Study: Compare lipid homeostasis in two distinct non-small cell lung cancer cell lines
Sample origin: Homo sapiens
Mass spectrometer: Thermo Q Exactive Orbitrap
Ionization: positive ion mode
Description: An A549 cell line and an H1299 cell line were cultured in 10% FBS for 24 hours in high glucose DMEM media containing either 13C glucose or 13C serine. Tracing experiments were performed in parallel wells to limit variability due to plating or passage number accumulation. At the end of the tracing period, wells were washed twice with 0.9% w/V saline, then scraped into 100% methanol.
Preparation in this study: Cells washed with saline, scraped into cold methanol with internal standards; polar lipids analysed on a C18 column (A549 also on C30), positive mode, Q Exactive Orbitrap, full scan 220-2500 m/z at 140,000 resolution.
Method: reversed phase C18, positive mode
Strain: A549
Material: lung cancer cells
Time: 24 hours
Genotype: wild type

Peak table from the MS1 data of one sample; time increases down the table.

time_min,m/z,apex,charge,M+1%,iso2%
12.75,548.5393,6.1e5,-,-,-
12.75,726.5731,4.0e5,1,65,-
12.75,390.2756,3.3e5,-,-,-
12.75,365.3020,2.9e5,-,-,-
12.75,841.5801,2.8e5,-,-,-
12.77,809.6656,8.0e5,-,-,-
12.77,693.6134,6.9e5,-,-,-
12.77,734.6046,6.8e5,-,-,-
12.77,866.5864,2.7e5,-,-,-
12.78,789.6933,3.5e6,1,37,47
12.78,824.6116,1.3e6,-,-,-
12.78,256.2995,5.0e5,-,-,-
12.78,869.5959,3.4e5,1,75,-
12.78,1480.1057,2.9e5,-,-,-
12.79,611.5388,2.9e6,1,54,14
12.79,607.3900,1.8e6,1,46,-
12.79,614.5492,1.8e6,1,45,-
12.79,392.2914,1.5e6,1,30,-
12.79,484.2812,1.4e6,1,31,-
12.79,801.6411,9.1e5,-,-,-
12.79,1529.1031,8.3e5,1,71,83
12.79,793.7059,7.9e5,-,-,-
12.79,804.5698,7.7e5,-,-,-
12.79,1517.1532,5.0e5,1,68,60
12.79,364.2829,4.9e5,-,-,-
12.79,502.2919,4.8e5,-,-,-
12.79,544.4564,4.1e5,-,-,-
12.79,846.5990,3.8e5,-,-,-
12.79,666.6573,3.4e5,-,-,-
12.79,915.6528,3.2e5,-,-,-
12.79,1535.1280,3.0e5,1,97,-
12.79,294.3151,2.8e5,-,-,-
12.81,735.6602,1.8e6,1,53,-
12.81,1507.1185,1.7e6,1,59,48
12.81,680.4793,1.5e6,1,49,-
12.81,1504.1117,1.3e6,1,89,70
12.81,721.5059,1.2e6,-,-,-
12.81,473.3980,1.1e6,1,30,-
12.81,487.2913,1.1e6,-,-,-
12.81,790.5129,1.0e6,1,57,-
12.81,767.4388,8.6e5,-,-,-
12.81,283.0474,8.5e5,-,-,-
12.81,701.4072,6.4e5,1,42,-
12.81,708.5113,6.1e5,-,-,-
12.81,361.2728,5.5e5,-,-,-
12.81,1526.0908,5.5e5,1,126,85
12.81,793.5190,4.8e5,-,-,-
12.81,327.0773,4.8e5,-,-,-
12.81,817.6707,3.8e5,-,-,-
12.82,816.5858,1.6e6,1,51,-
12.82,891.6560,1.1e6,1,79,-
12.82,888.6485,6.9e5,-,-,-
12.82,703.6267,6.7e5,-,-,-
12.82,657.5957,4.9e5,-,-,-
12.82,601.5220,4.2e5,-,-,-
12.82,1539.1389,3.4e5,-,-,-
12.82,544.5422,3.1e5,-,-,-
12.82,1542.1482,2.8e5,-,-,-
12.83,893.6630,1.3e6,1,60,74
12.83,890.6528,5.4e5,-,-,-
12.83,842.6019,4.8e5,-,-,-
12.83,563.4629,4.4e5,-,-,-
12.83,697.6512,3.8e5,-,-,-
12.83,845.6143,3.7e5,-,-,-
12.83,854.4803,3.5e5,-,-,-
12.83,872.7693,3.2e5,-,-,-
12.83,887.6228,3.2e5,-,-,-
12.85,523.4710,1.1e6,-,-,-
12.85,261.0874,2.9e5,-,-,-
12.85,857.4895,2.7e5,-,-,-
12.86,775.5795,2.3e6,1,57,-
12.86,814.5291,8.9e5,-,-,-
12.86,500.4378,4.9e5,-,-,-
12.86,624.2352,3.2e5,-,-,-
12.86,360.3619,3.0e5,-,-,-
12.86,507.5130,3.0e5,-,-,-
12.86,284.2941,2.8e5,-,-,-
12.87,629.5499,1.2e6,1,55,-
12.87,737.6673,4.0e5,-,-,-
12.87,844.6144,3.1e5,-,-,-
12.89,616.5868,6.1e5,-,-,-
12.89,537.3938,5.4e5,-,-,-
12.89,614.5787,4.3e5,-,-,-
12.89,524.4747,4.2e5,-,-,-
12.89,615.5822,4.2e5,-,-,-
12.89,1524.1279,3.8e5,-,-,-
12.89,1500.1349,3.6e5,-,-,-
12.89,708.6093,3.2e5,-,-,-
12.90,718.2939,3.4e6,1,35,15
12.90,777.5826,1.9e6,-,-,-
12.90,784.3244,1.4e6,1,47,-
12.90,515.4116,1.1e6,1,37,-
12.90,787.5305,6.5e5,-,-,-
12.90,1517.1245,6.0e5,1,119,-
12.90,1498.1362,5.8e5,-,-,-
12.90,784.5206,5.2e5,1,75,-
12.90,617.5894,5.1e5,-,-,-
12.90,1520.1312,4.7e5,1,122,-
12.90,913.7694,4.6e5,-,-,-
12.90,687.6324,4.1e5,-,-,-
12.90,279.1587,2.7e5,-,-,-
12.91,790.5290,2.2e6,-,-,-
12.91,785.6076,2.0e6,-,-,-
12.91,610.5659,1.9e6,1,39,30
12.91,826.5693,1.5e6,1,41,-
12.91,813.7014,1.4e6,1,71,-
12.91,850.6721,1.3e6,-,-,-
12.91,829.5798,9.8e5,-,-,-
12.91,1492.1313,7.9e5,1,73,67
12.91,620.5998,6.8e5,1,50,79
12.91,1559.1671,6.7e5,1,122,96
12.91,814.1073,6.6e5,-,-,-
12.91,1534.1722,6.5e5,1,105,-
12.91,1563.1784,5.9e5,-,-,-
12.91,1503.1501,5.9e5,1,75,-
12.91,1537.1837,5.3e5,-,-,-
12.91,639.5905,5.2e5,-,-,-
12.91,340.0037,5.1e5,-,-,-
12.91,862.7094,5.0e5,-,-,-
12.91,1514.1116,4.9e5,-,-,-
12.91,1567.1817,4.6e5,-,-,-
12.91,323.3299,4.5e5,-,-,-
12.91,903.6386,4.4e5,-,-,-
12.91,621.6282,3.7e5,-,-,-
12.91,766.5375,3.5e5,-,-,-
12.91,1527.1451,3.4e5,-,-,-
12.91,737.6140,3.2e5,-,-,-
12.91,339.2879,3.1e5,-,-,-
12.91,625.5754,3.0e5,-,-,-
12.91,851.6311,2.9e5,-,-,-
12.93,782.5951,2.5e6,-,-,-
12.93,817.7145,1.0e6,1,44,-
12.93,1556.1612,7.7e5,1,62,-
12.93,618.5922,7.1e5,1,63,-
12.93,1577.2233,6.9e5,-,-,-
12.93,831.5867,6.3e5,-,-,-
12.93,613.5762,5.4e5,-,-,-
12.93,411.3464,4.7e5,-,-,-
12.93,1592.2732,4.6e5,-,-,-
12.93,865.7219,4.2e5,-,-,-
12.93,807.5823,3.5e5,-,-,-
12.93,256.2629,3.3e5,-,-,-
12.94,719.5683,1.6e6,1,42,-
12.94,1579.2369,9.0e5,1,118,-
12.94,1583.2456,6.1e5,1,113,97
12.94,371.3149,4.4e5,-,-,-
12.94,1587.2528,4.3e5,-,-,-
12.94,1582.1497,4.0e5,-,-,-
12.94,301.1405,2.8e5,-,-,-
12.95,892.6003,2.0e6,1,61,34
12.95,829.6638,1.8e6,-,-,-
12.95,895.6103,1.6e6,1,67,48
12.95,861.7056,8.8e5,-,-,-
12.95,813.1053,8.1e5,-,-,-
12.95,815.1095,7.6e5,1,82,96
12.95,811.0973,6.3e5,-,-,-
12.95,828.5735,6.0e5,-,-,-
12.95,721.5774,5.6e5,-,-,-
12.95,878.5872,5.4e5,-,-,-
12.95,1601.2112,4.9e5,-,-,-
12.95,905.6454,3.9e5,1,91,108
12.95,850.6289,3.7e5,-,-,-
12.95,901.6315,3.5e5,-,-,-
12.95,899.6268,3.5e5,-,-,-
12.95,1603.2198,3.5e5,-,-,-
12.95,822.1339,3.4e5,-,-,-
12.95,829.7249,2.8e5,-,-,-
12.95,333.3335,2.3e5,-,-,-
12.97,818.5652,1.9e6,1,42,31
12.97,847.6644,1.7e6,1,62,-
12.97,851.6745,1.4e6,1,65,-
12.97,738.5406,1.1e6,1,51,-
12.97,837.6613,1.0e6,1,32,-
12.97,819.6935,8.5e5,1,65,-
12.97,812.1014,8.3e5,-,-,-
12.97,825.7133,7.9e5,-,-,-
12.97,806.6170,7.3e5,-,-,-
12.97,807.6242,6.8e5,-,-,-
12.97,819.1257,5.6e5,-,-,-
12.97,809.6308,5.4e5,-,-,-
12.97,762.5284,5.3e5,1,53,-
12.97,830.5844,5.1e5,-,-,-
12.97,864.7166,4.4e5,-,-,-
12.97,904.6418,4.1e5,-,-,-
12.97,700.6468,4.1e5,-,-,-
12.97,849.6178,3.9e5,-,-,-
12.97,725.5293,3.4e5,-,-,-
12.97,866.7268,3.4e5,-,-,-
12.97,734.5656,3.4e5,-,-,-
12.97,876.5799,2.3e5,-,-,-
12.98,641.5969,2.7e6,1,52,-
12.98,821.7006,1.0e6,1,60,97
12.98,663.5784,7.1e5,1,50,-
12.98,858.7013,5.8e5,-,-,-
12.98,355.2833,2.3e5,-,-,-
12.99,761.6529,2.6e6,1,57,28
12.99,868.5545,1.7e6,1,47,60
12.99,871.5654,1.5e6,1,42,53
12.99,821.5769,9.7e5,-,-,-
12.99,783.6344,8.8e5,-,-,-
12.99,883.6032,5.5e5,1,50,46
12.99,587.5329,5.1e5,-,-,-
12.99,552.4974,4.6e5,-,-,-
12.99,898.6222,4.2e5,-,-,-
12.99,560.5240,3.3e5,-,-,-
12.99,597.5677,3.1e5,-,-,-
12.99,593.5538,2.7e5,-,-,-
12.99,564.5371,2.3e5,-,-,-
12.99,359.3148,2.2e5,-,-,-
13.01,860.6133,1.5e6,-,-,-
13.01,881.5974,5.5e5,-,-,-
13.01,780.6326,4.6e5,1,63,-
13.01,592.4896,4.6e5,-,-,-
13.01,839.6713,4.3e5,-,-,-
13.01,879.5913,3.6e5,1,82,-
13.01,634.5748,3.5e5,-,-,-
13.01,562.5306,3.1e5,-,-,-
13.01,602.5231,2.8e5,-,-,-
13.02,794.5698,3.0e6,1,55,-
13.02,769.5847,8.3e5,-,-,-
13.02,816.5542,7.4e5,-,-,-
13.02,631.5654,4.7e5,1,51,-
13.02,834.5248,4.5e5,-,-,-
13.02,732.5520,3.0e5,-,-,-
13.02,314.2676,2.8e5,-,-,-
13.04,853.6780,8.2e5,-,-,-
13.04,898.5840,7.5e5,1,79,49
13.04,895.5732,7.5e5,-,-,-
13.04,750.5429,5.3e5,1,41,-
13.04,784.6326,3.3e5,-,-,-
13.04,837.5355,2.8e5,-,-,-
13.04,886.6278,2.8e5,1,90,-
13.04,855.5963,2.7e5,-,-,-
13.04,604.5301,2.3e5,-,-,-
13.04,598.5095,2.2e5,-,-,-
13.05,752.6369,4.7e5,-,-,-
13.05,807.6018,2.4e5,-,-,-
13.06,897.5805,7.4e5,-,-,-
13.06,918.6160,5.7e5,1,56,48
13.06,923.6351,2.7e5,-,-,-
13.08,894.5710,7.5e5,-,-,-
13.08,896.5747,6.8e5,-,-,-
13.08,742.5736,6.0e5,1,47,-
13.08,782.5668,5.2e5,-,-,-
13.08,745.5848,4.5e5,-,-,-
13.08,921.5862,3.8e5,-,-,-
13.08,852.5871,3.2e5,-,-,-
13.08,924.5990,2.5e5,-,-,-
13.09,471.4039,1.1e6,1,43,-
13.09,867.6561,9.6e5,1,85,-
13.09,584.5239,5.4e5,1,46,-
13.09,817.5609,4.7e5,-,-,-
13.09,921.6300,3.4e5,-,-,-
13.11,787.6682,2.5e6,1,53,-
13.11,784.5861,1.7e6,1,58,-
13.11,773.6562,1.6e6,1,47,27
13.11,869.6637,1.2e6,1,55,63
13.11,589.4796,8.9e5,1,37,-
13.11,313.2731,7.1e5,-,-,-
13.11,809.6531,6.5e5,1,51,-
13.11,876.6896,4.7e5,-,-,-
13.11,316.2832,3.8e5,-,-,-
13.11,661.5510,3.1e5,-,-,-
13.11,892.6528,2.3e5,-,-,-
13.12,827.6761,2.1e6,1,60,-
13.12,798.5384,9.8e5,1,55,-
13.12,549.4871,7.6e5,1,47,-
13.12,873.6789,5.7e5,1,73,70
13.12,877.6903,5.7e5,1,82,99
13.12,881.7042,5.6e5,1,43,33
13.12,835.6996,5.2e5,-,-,-
13.12,889.6387,4.1e5,-,-,-
13.12,458.3910,2.3e5,-,-,-
13.14,800.5554,2.3e6,1,55,-
13.14,825.6690,1.8e6,1,78,-
13.14,803.5659,1.6e6,1,50,43
13.14,833.6938,1.2e6,-,-,-
13.14,822.5412,4.8e5,-,-,-
13.14,840.5429,3.0e5,-,-,-
13.14,535.3660,2.8e5,-,-,-
13.15,796.6209,1.1e6,-,-,-
13.15,613.5510,5.6e5,1,43,-
13.15,1294.3650,4.2e5,1,115,-
13.15,825.5513,3.5e5,-,-,-
13.17,782.6490,1.4e6,1,48,-
13.17,828.6684,1.4e6,-,-,-
13.17,618.5057,5.9e5,1,37,-
13.17,836.6942,3.7e5,-,-,-
13.17,840.7007,3.6e5,-,-,-
13.17,737.5763,3.0e5,-,-,-
13.18,766.5742,1.4e6,1,51,-
13.18,778.6525,8.2e5,-,-,-
13.18,717.6052,7.8e5,1,58,82
13.18,715.5963,7.2e5,-,-,-
13.18,790.6769,6.9e5,1,49,62
13.18,620.5970,5.5e5,1,45,-
13.18,716.5999,5.4e5,-,-,-
13.18,834.6963,4.8e5,-,-,-
13.18,838.6895,4.7e5,-,-,-
13.18,788.5478,4.3e5,1,48,-
13.18,739.5874,3.1e5,-,-,-
13.18,726.5401,2.9e5,-,-,-
13.18,578.5135,2.9e5,-,-,-
13.18,888.6379,2.3e5,-,-,-
13.20,707.5690,9.4e5,1,52,-
13.20,704.5575,7.3e5,1,48,23
13.20,714.5921,4.8e5,-,-,-
13.20,713.5888,4.7e5,-,-,-
13.20,729.5506,3.4e5,-,-,-
13.20,710.5822,3.3e5,-,-,-
13.20,735.5663,3.0e5,1,62,-
13.20,741.5904,2.5e5,-,-,-
13.21,511.3968,1.0e6,1,36,-
13.21,490.4174,6.2e5,-,-,-
13.21,518.4488,5.2e5,-,-,-
13.21,859.6631,2.6e5,1,71,-
13.21,637.5507,2.5e5,-,-,-
13.22,804.5914,1.1e6,-,-,-
13.22,809.6091,7.5e5,-,-,-
13.22,667.6139,7.5e5,1,54,-
13.22,806.5995,5.0e5,-,-,-
13.22,747.6093,4.6e5,-,-,-
13.22,546.4874,4.3e5,-,-,-
13.22,826.5712,4.3e5,-,-,-
13.22,639.4957,3.6e5,-,-,-
13.22,634.5405,3.3e5,-,-,-
13.22,829.5801,2.8e5,-,-,-
13.22,711.5862,2.7e5,-,-,-
13.22,831.5899,2.6e5,-,-,-
13.22,828.5770,2.5e5,-,-,-
13.24,825.6140,6.1e5,-,-,-
13.24,577.4804,4.0e5,-,-,-
13.24,397.3104,2.9e5,-,-,-
13.24,720.6165,2.9e5,-,-,-
13.24,808.6066,2.5e5,-,-,-
13.25,537.4875,8.2e5,1,42,-
13.25,801.6480,5.6e5,-,-,-
13.25,615.4962,5.5e5,1,44,-
13.25,709.5798,5.2e5,-,-,-
13.25,844.5807,5.0e5,1,52,-
13.25,729.6464,2.8e5,-,-,-
13.25,342.2989,2.6e5,-,-,-
13.27,822.6002,1.6e6,1,57,-
13.27,823.6400,4.6e5,-,-,-
13.27,721.6202,4.6e5,1,49,-
13.27,687.5668,4.1e5,-,-,-
13.27,692.5214,3.5e5,-,-,-
13.27,723.6296,3.1e5,-,-,-
13.27,856.5004,2.6e5,-,-,-
13.28,735.4374,1.4e6,1,41,-
13.28,893.6743,7.8e5,-,-,-
13.28,827.6220,6.1e5,1,48,49
13.28,799.5431,4.7e5,-,-,-
13.28,740.3929,4.5e5,-,-,-
13.28,826.6166,4.0e5,-,-,-
13.28,869.7007,3.7e5,-,-,-
13.28,605.6225,3.2e5,-,-,-
13.28,915.6560,2.7e5,-,-,-
13.28,919.6710,2.4e5,-,-,-
13.30,840.6473,1.8e6,1,58,-
13.30,895.6798,1.1e6,1,51,65
13.30,864.6473,9.2e5,1,80,85
13.30,894.6771,7.7e5,-,-,-
13.30,890.6639,5.2e5,1,49,-
13.30,575.5031,3.8e5,-,-,-
13.30,825.6493,2.5e5,-,-,-
13.31,845.6638,1.4e6,-,-,-
13.31,782.5655,8.6e5,1,46,-
13.31,533.5288,8.4e5,1,40,-
13.31,716.3363,5.3e5,-,-,-
13.31,899.6920,3.4e5,-,-,-
13.31,393.2971,3.4e5,-,-,-
13.31,555.5111,2.9e5,-,-,-
13.33,587.5484,2.0e6,1,47,-
13.33,711.3809,1.6e6,1,33,-
13.33,765.6775,5.9e5,1,40,72
13.33,817.7167,5.4e5,-,-,-
13.33,624.6143,3.7e5,-,-,-
13.33,781.6389,3.5e5,-,-,-
13.33,339.2889,3.2e5,-,-,-
13.33,771.6996,2.9e5,-,-,-
13.33,381.0789,2.8e5,-,-,-
13.33,916.6584,2.4e5,-,-,-
13.33,592.5646,2.3e5,-,-,-
13.34,774.5386,3.0e6,1,49,-
13.34,748.6204,2.6e6,1,46,20
13.34,802.6317,2.3e6,1,51,41
13.34,751.6307,1.9e6,1,53,45
13.34,741.6119,1.7e6,1,69,103
13.34,805.6418,1.7e6,-,-,-
13.34,745.6257,1.4e6,1,37,-
13.34,794.7234,1.3e6,1,54,20
13.34,761.6644,1.2e6,1,50,72
13.34,739.6055,1.2e6,-,-,-
13.34,589.5550,1.1e6,1,40,-
13.34,740.6086,9.4e5,-,-,-
13.34,824.6107,8.3e5,-,-,-
13.34,757.6495,7.5e5,-,-,-
13.34,747.6359,7.2e5,-,-,-
13.34,832.4971,6.3e5,1,44,-
